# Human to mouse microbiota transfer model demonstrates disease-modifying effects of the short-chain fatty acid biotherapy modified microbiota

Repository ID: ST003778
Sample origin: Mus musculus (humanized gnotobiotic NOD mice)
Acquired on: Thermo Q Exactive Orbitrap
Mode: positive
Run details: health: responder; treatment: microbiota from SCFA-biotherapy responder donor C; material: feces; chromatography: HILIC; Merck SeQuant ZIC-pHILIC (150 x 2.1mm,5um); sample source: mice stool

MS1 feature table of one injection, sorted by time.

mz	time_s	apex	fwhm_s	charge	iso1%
273.1083	859	2.2e6	27	-	-
379.1831	860	2.1e6	16	-	-
386.1925	860	9.7e5	21	-	-
220.0821	861	3.4e6	30	-	-
278.1501	861	2.3e6	20	-	-
302.1704	861	2.0e6	22	-	-
277.0898	861	1.2e6	16	-	-
311.1603	862	3.1e6	16	-	-
264.0717	862	3.1e6	22	-	-
154.0978	862	1.8e6	22	-	-
418.1813	862	1.1e6	26	-	-
130.0977	863	5.1e6	77	-	-
492.1842	863	2.1e6	15	-	-
352.1871	863	1.8e6	18	-	-
302.1538	863	1.1e6	24	-	-
466.2304	863	1.1e6	16	-	-
327.1551	863	9.8e5	38	-	-
355.1623	863	9.7e5	6	-	-
348.1445	863	2.4e6	23	-	-
277.1226	863	1.8e6	54	-	-
285.1573	863	1.6e6	19	-	-
287.1720	863	1.6e6	15	-	-
198.0438	863	1.2e6	21	-	-
255.0975	863	1.0e6	27	-	-
333.1646	863	1.0e6	13	-	-
332.1612	864	2.5e6	15	-	-
295.1138	864	1.1e6	21	-	-
277.1493	864	1.1e6	14	-	-
415.1705	864	1.0e6	14	-	-
384.2129	865	3.2e6	23	-	-
365.1824	865	2.5e6	15	-	-
164.0921	865	2.5e6	26	-	-
279.1555	865	2.2e6	17	-	-
259.0813	865	1.1e6	20	-	-
376.1710	865	9.8e5	32	-	-
172.0608	866	4.7e6	20	-	-
218.0663	867	1.4e6	22	-	-
389.1676	867	1.4e6	38	-	-
121.0690	867	1.2e6	21	-	-
329.1712	868	2.7e6	20	-	-
337.2128	868	9.9e5	16	-	-
203.1395	869	4.5e6	20	-	-
144.0658	869	1.5e6	21	-	-
324.1556	869	1.4e6	14	-	-
251.1119	869	1.1e6	21	-	-
252.1082	870	5.2e6	48	-	-
125.0762	870	4.0e6	18	-	-
236.1861	870	2.0e6	26	-	-
266.0963	870	1.4e6	14	-	-
289.1390	870	1.0e6	21	-	-
300.1310	871	1.6e6	22	-	-
355.1864	871	1.3e6	18	-	-
161.0923	872	2.4e6	14	-	-
178.0591	873	2.4e6	15	-	-
275.1720	873	1.5e6	17	-	-
425.2400	873	1.4e6	25	-	-
232.1659	873	1.1e6	16	-	-
364.1877	873	9.8e5	27	-	-
208.0722	874	3.7e6	38	-	-
253.1193	874	3.5e6	14	-	-
165.0883	874	3.1e6	16	-	-
220.1184	874	2.1e6	32	-	-
157.0741	874	1.4e6	16	-	-
421.1455	874	1.3e6	16	-	-
228.0981	875	1.7e6	18	-	-
196.0821	875	1.5e6	35	-	-
432.1719	875	1.1e6	38	-	-
343.1978	876	2.2e6	12	-	-
398.1929	876	1.2e6	17	-	-
448.1948	876	1.1e6	29	-	-
333.1777	876	1.0e6	12	-	-
178.1078	877	2.1e6	14	-	-
244.0931	877	1.7e6	16	-	-
431.1652	877	1.7e6	18	-	-
272.1123	877	1.1e6	34	-	-
148.0719	877	1.0e6	7	-	-
303.1189	878	1.9e6	16	-	-
292.1390	878	1.6e6	14	-	-
303.1379	878	1.3e6	18	-	-
406.1941	878	1.2e6	15	-	-
204.0566	879	2.3e6	23	-	-
504.2223	879	1.0e6	13	-	-
385.1240	879	9.7e5	11	-	-
312.1561	879	9.6e5	17	-	-
202.0715	880	2.1e6	43	-	-
359.1924	880	2.0e6	18	-	-
385.1727	880	1.1e6	14	-	-
166.0868	880	1.0e6	10	-	-
345.1779	880	1.0e6	22	-	-
203.1031	881	4.4e6	16	1	10
218.1137	881	1.6e6	28	-	-
396.1882	881	1.1e6	13	-	-
211.1081	882	1.6e6	22	-	-
427.1827	883	1.7e6	25	-	-
216.0983	883	1.7e6	35	-	-
241.1297	884	2.4e6	17	-	-
194.1029	884	1.6e6	16	-	-
329.1566	884	1.9e6	20	-	-
317.1475	884	1.9e6	26	-	-
236.0767	884	1.3e6	29	-	-
310.1765	884	1.0e6	19	-	-
373.1601	884	1.0e6	9	-	-
257.1132	885	2.1e6	13	-	-
410.1660	885	1.7e6	31	-	-
148.0721	886	1.6e6	13	-	-
215.1142	886	1.2e6	14	-	-
400.2103	886	9.9e5	16	-	-
278.1236	887	5.2e6	18	-	-
94.0622	887	4.2e6	16	-	-
298.1764	887	3.4e6	32	-	-
315.1542	887	2.3e6	21	-	-
529.2630	887	1.9e6	14	1	31
412.1818	887	9.7e5	16	-	-
219.1343	889	2.1e6	21	-	-
282.1565	889	1.9e6	13	-	-
258.1450	889	1.4e6	16	-	-
453.2079	889	1.1e6	29	-	-
148.0511	890	2.3e6	11	-	-
314.1347	890	1.5e6	16	-	-
349.1361	890	1.0e6	9	-	-
206.1028	891	4.7e6	17	-	-
270.1189	891	1.5e6	16	-	-
158.0451	891	1.2e6	18	-	-
487.2159	891	1.2e6	6	-	-
228.1082	891	9.7e5	23	-	-
247.0928	892	5.2e6	15	1	12
170.0427	892	3.1e6	16	-	-
586.2835	892	1.7e6	16	-	-
292.0855	892	1.3e6	16	-	-
132.1021	892	1.1e6	14	-	-
227.0344	892	1.1e6	16	-	-
154.0746	893	4.3e6	16	-	-
290.1355	893	3.2e6	48	-	-
267.0979	893	2.3e6	20	-	-
367.2228	893	1.8e6	14	-	-
149.0580	893	1.5e6	15	-	-
351.1762	893	1.5e6	24	-	-
277.1396	893	1.2e6	12	-	-
192.0248	893	1.1e6	23	-	-
287.1360	894	2.6e6	16	-	-
418.2029	894	2.4e6	43	1	35
337.1608	894	1.4e6	14	-	-
374.1923	894	1.2e6	14	-	-
259.1403	894	3.9e6	19	-	-
301.1388	894	3.4e6	16	-	-
226.0825	894	2.9e6	18	-	-
324.1550	894	1.7e6	14	-	-
274.1401	895	3.4e6	28	-	-
176.0558	895	3.0e6	24	-	-
148.0385	895	2.5e6	9	-	-
280.1396	895	2.2e6	31	-	-
308.0645	896	3.3e6	15	1	15
112.0506	896	1.6e6	13	-	-
293.1346	896	1.6e6	33	-	-
176.1035	896	1.2e6	17	-	-
361.1730	896	1.1e6	25	-	-
147.0875	897	1.2e6	11	-	-
201.0874	897	1.2e6	20	-	-
256.1180	897	1.1e6	20	-	-
432.2461	897	1.1e6	37	-	-
340.1874	897	9.6e5	8	-	-
148.0733	898	2.6e6	11	-	-
316.1870	898	2.1e6	20	-	-
230.0960	898	1.9e6	16	-	-
304.1869	898	1.3e6	11	-	-
448.2027	898	1.0e6	7	-	-
160.1084	899	3.7e6	13	-	-
219.0979	899	2.5e6	24	-	-
360.1878	899	1.5e6	21	-	-
358.2093	899	1.5e6	21	-	-
349.1727	899	1.3e6	15	-	-
419.2510	899	9.6e5	12	-	-
369.2134	900	1.4e6	18	-	-
375.1883	900	1.1e6	16	-	-
310.1137	901	3.3e6	19	-	-
282.1082	901	3.3e6	24	1	15
206.0454	901	3.0e6	17	-	-
283.1289	901	1.6e6	17	-	-
434.2142	901	1.4e6	16	-	-
346.1345	903	2.1e6	14	-	-
228.0509	903	1.5e6	20	-	-
383.1166	903	1.5e6	15	-	-
466.2299	903	1.0e6	16	-	-
351.0903	903	1.0e6	16	-	-
224.0559	904	5.3e6	18	1	17
136.0640	904	4.9e6	14	-	-
169.0588	904	3.8e6	13	-	-
240.1347	904	2.4e6	20	-	-
332.1818	904	2.1e6	15	-	-
288.1196	904	1.7e6	23	-	-
145.0498	904	1.6e6	42	-	-
403.1823	904	1.3e6	10	-	-
114.0551	904	1.2e6	12	-	-
245.1136	905	5.0e6	29	-	-
244.1660	905	2.4e6	26	-	-
319.1632	905	1.4e6	24	-	-
185.0328	905	1.2e6	15	-	-
264.0483	905	1.1e6	13	-	-
147.0605	905	1.1e6	10	-	-
120.0657	905	4.8e6	20	-	-
264.1083	905	2.9e6	14	-	-
249.1085	905	1.3e6	26	-	-
458.2654	905	1.0e6	27	-	-
142.0502	906	1.3e6	20	-	-
315.1665	906	1.2e6	12	-	-
432.2105	906	1.1e6	34	-	-
231.1090	906	9.5e5	16	-	-
236.1245	907	2.0e6	17	-	-
285.1438	907	1.8e6	14	-	-
406.1318	907	1.0e6	18	-	-
334.1599	908	2.0e6	35	-	-
272.1725	908	1.8e6	73	-	-
359.1569	908	1.7e6	23	-	-
401.1928	908	1.0e6	18	-	-
416.2149	909	3.2e6	51	-	-
398.2035	909	1.7e6	22	-	-
243.1092	910	2.6e6	14	-	-
342.1254	910	2.4e6	11	-	-
373.1725	910	1.7e6	35	-	-
333.1654	910	1.2e6	18	-	-
267.1131	911	1.6e6	113	-	-
384.1509	911	1.4e6	32	-	-
341.1703	911	1.1e6	69	-	-
296.1608	912	1.8e6	26	-	-
376.1839	913	2.5e6	16	-	-
358.1014	913	1.6e6	16	-	-
241.0821	913	1.4e6	22	-	-
313.1392	913	1.2e6	15	-	-
354.2026	914	3.5e6	16	1	20
371.2293	914	2.4e6	17	1	27
174.0877	916	4.0e6	28	-	-
118.0762	916	2.9e6	14	-	-
343.1723	916	1.4e6	20	-	-
139.0555	916	1.5e6	16	-	-
116.0344	916	1.3e6	11	-	-
244.2022	916	1.0e6	18	-	-
291.1550	917	1.8e6	32	-	-
118.0725	917	1.8e6	4	-	-
132.0770	918	1.7e6	13	-	-
118.0514	918	1.4e6	5	-	-
331.1487	918	1.1e6	35	-	-
332.1281	918	1.1e6	17	-	-
118.1004	919	5.1e6	5	-	-
501.2298	919	1.1e6	13	-	-
130.1592	920	2.5e6	38	-	-
386.2041	920	1.4e6	13	-	-
385.2085	920	9.6e5	16	-	-
248.0591	921	2.1e6	23	-	-
232.0455	921	2.1e6	14	-	-
350.0157	921	1.8e6	13	-	-
301.6487	921	1.1e6	16	-	-
192.0660	921	1.0e6	23	-	-
266.0876	922	5.0e6	16	-	-
119.0837	922	2.4e6	12	-	-
344.2547	922	1.0e6	21	-	-
285.1570	922	9.7e5	15	-	-
275.1360	923	2.5e6	21	-	-
338.1831	923	1.3e6	19	-	-
301.1384	924	2.1e6	9	-	-
289.1512	924	1.5e6	17	-	-
405.1717	924	1.2e6	16	-	-
118.0729	925	4.9e6	5	-	-
493.2816	925	2.9e6	66	-	-
139.0685	925	1.6e6	14	-	-
373.1604	925	1.6e6	11	-	-
226.0384	925	1.0e6	17	-	-
244.1295	925	9.6e5	25	-	-
148.0041	926	4.5e6	19	-	-
330.1759	926	9.6e5	22	-	-
118.0934	926	4.0e6	15	-	-
212.1216	926	2.6e6	14	2	30
287.1363	926	1.8e6	17	-	-
315.1785	926	1.2e6	22	-	-
345.1646	927	3.7e6	17	1	26
251.0370	927	2.5e6	15	-	-
302.0994	927	2.5e6	20	-	-
163.0605	928	3.5e6	26	-	-
415.1462	928	2.7e6	16	-	-
206.0663	928	1.7e6	16	-	-
227.1144	928	1.3e6	15	-	-
277.1399	928	1.2e6	27	-	-
447.2088	928	1.1e6	15	-	-
310.1766	929	2.7e6	23	1	17
143.0487	929	2.3e6	16	-	-
254.1504	929	1.4e6	34	-	-
273.1199	929	1.1e6	17	-	-
233.1250	929	1.1e6	15	-	-
333.1776	929	1.0e6	16	-	-
326.1712	929	1.0e6	22	-	-
147.0847	930	4.1e6	24	1	13
110.0602	930	1.0e6	26	-	-
329.1936	931	1.3e6	17	-	-
199.1011	931	1.3e6	45	-	-
175.1081	931	1.2e6	15	-	-
263.1241	931	1.2e6	17	-	-
260.0535	931	1.1e6	15	-	-
128.0708	932	4.8e6	27	-	-
332.1572	932	4.3e6	16	1	17
163.9782	932	2.0e6	16	-	-
162.0875	932	1.4e6	14	-	-
270.1453	932	1.1e6	18	-	-
437.1889	932	1.1e6	27	-	-
254.0191	932	9.7e5	15	-	-
403.1347	933	3.4e6	28	-	-
277.1226	933	2.8e6	27	-	-
205.1187	933	2.4e6	15	-	-
288.1190	934	2.6e6	17	-	-
283.1407	934	1.6e6	12	-	-
224.0670	934	1.4e6	17	-	-
458.2259	934	1.3e6	14	-	-
400.2080	934	1.1e6	25	-	-
318.1663	934	1.1e6	14	-	-
319.1255	934	1.1e6	23	-	-
129.0549	935	2.1e6	19	-	-
422.1062	935	1.2e6	17	-	-
248.1610	935	1.0e6	15	-	-
252.1083	936	2.3e6	32	-	-
285.1446	936	2.2e6	13	-	-
257.1248	936	1.0e6	16	-	-
406.2188	936	1.0e6	23	-	-
346.0098	936	1.0e6	32	-	-
184.0280	937	1.5e6	15	-	-
330.2026	937	4.1e6	16	1	16
299.1603	937	1.2e6	16	-	-
316.1256	937	1.1e6	15	-	-
365.1058	938	2.2e6	50	-	-
452.2150	938	1.0e6	15	-	-
168.0788	939	2.7e6	52	-	-
273.1394	939	1.3e6	14	-	-
195.0293	939	1.3e6	17	-	-
297.0972	939	1.1e6	15	-	-
264.6191	940	1.8e6	16	-	-
342.1398	940	1.2e6	34	-	-
187.0718	940	9.9e5	16	-	-
150.0764	941	3.6e6	16	-	-
241.1188	941	1.5e6	19	-	-
290.0877	941	1.4e6	28	-	-
262.1404	942	2.3e6	15	-	-
445.1932	942	2.2e6	25	1	35
231.0980	942	1.8e6	15	-	-
386.6593	942	1.2e6	18	-	-
316.1876	942	1.2e6	22	-	-
296.0982	943	3.2e6	21	-	-
246.1089	944	2.2e6	18	-	-
408.1651	944	1.8e6	20	-	-
494.2849	944	9.6e5	79	-	-
360.1759	945	1.8e6	23	-	-
117.0548	945	1.7e6	11	-	-
279.0481	945	1.2e6	20	-	-
491.2481	945	1.1e6	136	-	-
324.1293	946	2.0e6	17	1	15
202.0482	946	1.3e6	19	-	-
262.1039	947	1.2e6	29	-	-
398.1326	948	2.8e6	16	-	-
269.1863	948	2.3e6	29	-	-
342.1664	948	1.9e6	22	-	-
389.1180	948	1.2e6	17	-	-
317.1460	949	1.2e6	17	-	-
305.1471	951	1.3e6	13	-	-
113.0711	951	1.2e6	15	-	-
367.1141	952	2.2e6	17	1	25
321.0661	952	1.9e6	16	-	-
344.1576	952	1.1e6	16	-	-
311.1606	953	4.8e6	14	-	-
198.0855	953	1.6e6	16	-	-
242.1251	953	1.4e6	13	-	-
472.2090	953	1.4e6	35	-	-
641.1246	953	1.2e6	14	-	-
296.1610	954	1.7e6	15	-	-
127.0687	955	4.0e6	14	-	-
324.1920	955	1.9e6	14	1	19
261.1197	955	1.1e6	23	-	-
114.1028	955	1.0e6	19	-	-
323.1453	956	4.9e6	36	-	-
209.1402	956	2.1e6	15	-	-
330.1187	956	1.8e6	14	-	-
233.1247	956	1.2e6	16	-	-
376.1463	957	1.4e6	31	-	-
359.1204	957	1.3e6	16	-	-
225.1239	957	1.2e6	17	-	-
110.0571	957	9.8e5	13	-	-
298.1039	958	3.0e6	26	-	-
429.2461	958	1.0e6	16	-	-
358.2097	958	1.0e6	19	-	-
370.1731	959	2.1e6	19	-	-
278.1867	959	1.1e6	22	-	-
205.1016	959	1.1e6	22	-	-
325.1135	959	1.1e6	49	-	-
492.1931	959	1.7e6	42	-	-
392.1302	959	1.2e6	18	-	-
614.3011	959	1.2e6	41	-	-
390.1999	959	1.1e6	30	-	-
261.1562	960	1.9e6	16	-	-
332.1567	961	3.1e6	16	1	18
267.1345	961	1.4e6	16	-	-
375.1760	962	3.5e6	17	-	-
230.1868	962	2.6e6	22	-	-
343.1738	962	1.7e6	20	-	-
310.1766	963	3.0e6	17	-	-
260.1359	963	2.9e6	16	-	-
